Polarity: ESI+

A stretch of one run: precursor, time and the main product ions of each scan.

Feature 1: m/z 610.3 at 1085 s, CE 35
195.1; 16
236.2; 7
365.2; 11
366.2; 5
368.2; 10
397.2; 100
398.2; 29
436.1; 15
448.2; 98
449.2; 26
577.3; 21
578.3; 10

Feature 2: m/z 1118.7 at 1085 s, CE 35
503.3; 39
971.7; 33
983.1; 100
1008.7; 35
1053.1; 28
1068.7; 97

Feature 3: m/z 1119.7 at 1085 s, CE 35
658.6; 73
939.2; 92
1014.2; 100
1083.0; 74
1091.8; 77

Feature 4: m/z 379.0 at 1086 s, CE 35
310.0; 37
311.0; 100

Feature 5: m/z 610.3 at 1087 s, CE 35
195.1; 16
236.2; 8
365.2; 10
368.1; 12
397.3; 96
398.2; 29
436.1; 15
448.1; 100
449.2; 24
577.3; 23
578.3; 10

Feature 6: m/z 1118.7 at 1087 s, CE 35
776.0; 15
809.6; 73
987.2; 100
1092.0; 41

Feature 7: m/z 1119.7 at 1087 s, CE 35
769.6; 100
898.4; 29
1055.5; 45

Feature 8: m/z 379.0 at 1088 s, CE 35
310.0; 30
311.0; 100

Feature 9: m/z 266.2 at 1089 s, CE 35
147.0; 21
166.1; 13
167.2; 4
174.0; 8
202.0; 49
203.1; 7
223.2; 4
225.1; 6
230.1; 6
238.0; 100
239.1; 6
248.2; 8
249.1; 13
250.2; 12
251.0; 17

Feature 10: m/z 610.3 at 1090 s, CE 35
195.1; 15
236.2; 6
365.2; 11
366.3; 4
368.2; 11
397.2; 99
398.3; 26
436.2; 15
448.2; 100
449.3; 23
577.3; 25
578.3; 8
592.2; 4

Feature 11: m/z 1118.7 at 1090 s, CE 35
761.1; 62
833.2; 100
862.5; 65
1060.0; 40
1075.7; 38
1082.1; 71

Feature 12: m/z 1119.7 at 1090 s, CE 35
866.3; 100
948.8; 33
1005.6; 58
1069.8; 87

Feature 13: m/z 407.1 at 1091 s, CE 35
175.1; 5
179.1; 6
221.0; 36
244.2; 6
259.1; 35
260.1; 7
261.0; 29
278.1; 100
308.1; 4
332.0; 12
389.1; 5

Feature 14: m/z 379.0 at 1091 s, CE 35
310.0; 31
311.0; 100

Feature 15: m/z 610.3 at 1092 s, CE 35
195.1; 17
236.2; 9
365.2; 11
366.2; 5
368.2; 11
397.2; 100
398.2; 28
436.1; 14
448.2; 98
449.2; 24
577.3; 20
578.4; 9

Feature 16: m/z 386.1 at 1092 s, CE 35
209.1; 9
239.9; 9
257.0; 100
311.0; 11

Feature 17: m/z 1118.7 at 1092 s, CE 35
384.1; 30
666.4; 100
775.3; 60
874.9; 21
1058.5; 62
1100.4; 41

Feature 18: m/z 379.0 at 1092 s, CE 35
309.9; 29
310.9; 100

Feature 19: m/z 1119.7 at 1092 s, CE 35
905.0; 100
1034.4; 57

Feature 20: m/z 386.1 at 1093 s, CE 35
209.0; 9
239.9; 8
257.0; 100
311.0; 12

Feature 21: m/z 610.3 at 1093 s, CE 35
195.1; 15
236.3; 8
365.2; 11
366.2; 5
368.2; 13
397.2; 100
398.2; 26
436.1; 13
448.2; 98
449.2; 23
577.3; 25
578.3; 9

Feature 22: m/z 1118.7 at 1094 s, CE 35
536.0; 27
624.4; 19
666.4; 39
680.4; 24
761.2; 44
909.4; 39
948.8; 23
1000.2; 14
1086.4; 100
1091.6; 61

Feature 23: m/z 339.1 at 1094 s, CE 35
147.1; 100

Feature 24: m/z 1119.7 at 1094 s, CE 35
607.4; 21
877.8; 97
1040.9; 82
1075.3; 100

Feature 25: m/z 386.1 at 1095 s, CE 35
209.0; 8
239.9; 8
257.0; 100
311.0; 11

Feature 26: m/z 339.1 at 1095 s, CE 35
147.1; 100

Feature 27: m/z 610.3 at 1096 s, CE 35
195.1; 11
236.1; 7
365.2; 11
368.2; 11
397.2; 100
398.2; 29
436.2; 12
448.2; 94
449.3; 24
577.3; 22
578.3; 9

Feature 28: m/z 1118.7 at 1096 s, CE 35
681.5; 11
889.4; 13
1091.9; 100

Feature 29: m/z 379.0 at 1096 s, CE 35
310.1; 36
311.0; 100

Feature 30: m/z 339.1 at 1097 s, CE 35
147.1; 100
